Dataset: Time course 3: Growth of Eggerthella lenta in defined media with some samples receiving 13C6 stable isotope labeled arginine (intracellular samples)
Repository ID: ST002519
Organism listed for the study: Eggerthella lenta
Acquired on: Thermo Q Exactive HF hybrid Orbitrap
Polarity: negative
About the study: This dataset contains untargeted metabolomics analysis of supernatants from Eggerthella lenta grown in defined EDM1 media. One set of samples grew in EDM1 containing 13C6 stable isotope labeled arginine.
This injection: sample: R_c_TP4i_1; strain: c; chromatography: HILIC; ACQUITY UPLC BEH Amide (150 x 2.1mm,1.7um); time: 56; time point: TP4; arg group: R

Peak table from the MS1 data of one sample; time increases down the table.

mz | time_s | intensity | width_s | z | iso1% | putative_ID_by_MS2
118.051 | 569 | 1.3e5 | 44 | - | - |
61.988 | 571 | 1.1e6 | 4 | - | - |
194.906 | 572 | 2.3e5 | 11 | - | - |
196.895 | 572 | 1.9e5 | 10 | - | - |
194.947 | 572 | 1.7e5 | 12 | - | - |
61.988 | 574 | 1.5e6 | 4 | - | - |
216.929 | 574 | 1.5e5 | 10 | - | - |
91.004 | 575 | 2.7e6 | 8 | - | - |
116.929 | 575 | 1.7e6 | 51 | 1 | 0 |
164.957 | 575 | 2.2e5 | 11 | - | - |
61.988 | 576 | 1.7e6 | 2 | - | - |
91.004 | 578 | 2.5e6 | 4 | - | - |
61.988 | 578 | 1.5e6 | 10 | - | - |
146.966 | 578 | 1.1e6 | 26 | - | - |
192.929 | 580 | 2.3e5 | 12 | - | - |
116.921 | 580 | 2.1e5 | 18 | - | - |
130.051 | 588 | 1.3e5 | 5 | - | - |
91.004 | 589 | 1.9e6 | 3 | - | - |
91.004 | 591 | 2.5e6 | 5 | - | - |
61.988 | 591 | 1.3e6 | 8 | - | - |
130.051 | 591 | 1.3e5 | 7 | - | - |
89.025 | 592 | 1.8e5 | 5 | - | - |
61.988 | 593 | 1.1e6 | 5 | - | - |
116.921 | 593 | 2.2e5 | 17 | - | - |
116.929 | 594 | 1.2e6 | 34 | - | - |
239.017 | 594 | 2.2e5 | 4 | 1 | 6 | Cystine, C6H12N2O4S2 [M-H]-
96.960 | 597 | 2.0e6 | 5 | - | - |
194.928 | 597 | 2.6e5 | 3 | - | - |
216.910 | 597 | 2.1e5 | 3 | - | - |
134.895 | 597 | 2.0e5 | 6 | - | - |
196.885 | 597 | 1.9e5 | 4 | - | - |
99.926 | 597 | 1.7e5 | 4 | - | - |
134.895 | 599 | 1.5e5 | 21 | - | - |
61.988 | 599 | 1.3e6 | 6 | - | - |
116.921 | 599 | 2.2e5 | 21 | - | - |
91.004 | 603 | 2.5e6 | 7 | - | - |
96.970 | 603 | 5.4e5 | 23 | - | - |
91.004 | 606 | 2.4e6 | 12 | - | - |
158.979 | 606 | 2.1e5 | 30 | - | - |
99.926 | 606 | 1.6e5 | 8 | - | - |
61.988 | 607 | 1.1e6 | 3 | - | - |
61.988 | 609 | 1.1e6 | 10 | - | - |
61.988 | 618 | 9.5e5 | 14 | - | - |
116.921 | 618 | 1.6e5 | 13 | - | - |
91.004 | 619 | 2.3e6 | 5 | - | - |
116.921 | 619 | 1.7e5 | 2 | - | - |
99.926 | 619 | 1.6e5 | 15 | - | - |
61.988 | 620 | 9.1e5 | 4 | - | - |
91.004 | 622 | 1.9e6 | 4 | - | - |
144.923 | 623 | 6.5e5 | 5 | - | - |
99.926 | 624 | 1.9e5 | 3 | - | - |
116.929 | 625 | 9.1e5 | 5 | - | - |
99.926 | 628 | 1.8e5 | 4 | - | - |
130.051 | 628 | 1.4e5 | 26 | - | - |
91.004 | 631 | 2.4e6 | 9 | - | - |
173.926 | 631 | 7.5e5 | 54 | - | - |
130.087 | 631 | 1.9e5 | 35 | - | - |
99.926 | 631 | 1.7e5 | 35 | - | - |
174.956 | 632 | 1.8e6 | 36 | 1 | 4 |
96.970 | 633 | 3.4e5 | 6 | - | - |
61.988 | 634 | 8.4e5 | 9 | - | - |
130.051 | 635 | 1.3e5 | 7 | - | - |
61.988 | 636 | 6.9e5 | 6 | - | - |
91.004 | 642 | 2.4e6 | 13 | - | - |
96.970 | 642 | 3.1e5 | 6 | - | - |
100.934 | 642 | 2.8e5 | 25 | - | - |
116.929 | 643 | 7.6e5 | 12 | - | - |
132.868 | 650 | 1.5e5 | 6 | - | - |
91.004 | 653 | 2.4e6 | 9 | - | - |
61.988 | 653 | 8.8e5 | 17 | - | - |
96.970 | 657 | 3.3e5 | 27 | - | - |
61.988 | 660 | 6.8e5 | 4 | - | - |
130.051 | 661 | 1.3e5 | 7 | - | - |
61.988 | 662 | 8.9e5 | 10 | - | - |
130.087 | 667 | 1.7e5 | 4 | - | - |
61.988 | 672 | 9.2e5 | 4 | - | - |
130.087 | 673 | 1.7e5 | 3 | - | - |
130.051 | 674 | 1.4e5 | 17 | - | - |
61.988 | 676 | 9.4e5 | 3 | - | - |
91.004 | 677 | 2.4e6 | 9 | - | - |
61.988 | 678 | 6.8e5 | 5 | - | - |
115.921 | 682 | 2.3e5 | 7 | - | - |
130.051 | 682 | 1.4e5 | 6 | - | - |
61.988 | 683 | 9.5e5 | 7 | - | - |
115.921 | 685 | 1.9e5 | 6 | - | - |
91.004 | 688 | 2.3e6 | 11 | - | - |
130.051 | 689 | 1.6e5 | 17 | - | - |
61.988 | 690 | 9.2e5 | 4 | - | - |
115.921 | 692 | 1.7e5 | 6 | - | - |
61.988 | 697 | 9.8e5 | 10 | - | - |
89.025 | 697 | 3.8e5 | 72 | - | - |
91.004 | 700 | 2.3e6 | 5 | - | - |
91.004 | 704 | 2.4e6 | 5 | - | - |
61.988 | 704 | 1.0e6 | 6 | - | - |
130.051 | 704 | 1.3e5 | 7 | - | - |
91.004 | 710 | 2.5e6 | 12 | - | - |
61.988 | 710 | 9.9e5 | 5 | - | - |
115.921 | 711 | 1.8e5 | 3 | - | - |
130.051 | 712 | 1.6e5 | 4 | - | - |
111.020 | 712 | 1.5e5 | 25 | - | - |
61.988 | 712 | 1.1e6 | 10 | - | - |
116.929 | 713 | 4.0e5 | 4 | - | - |
129.976 | 716 | 1.5e5 | 13 | - | - |
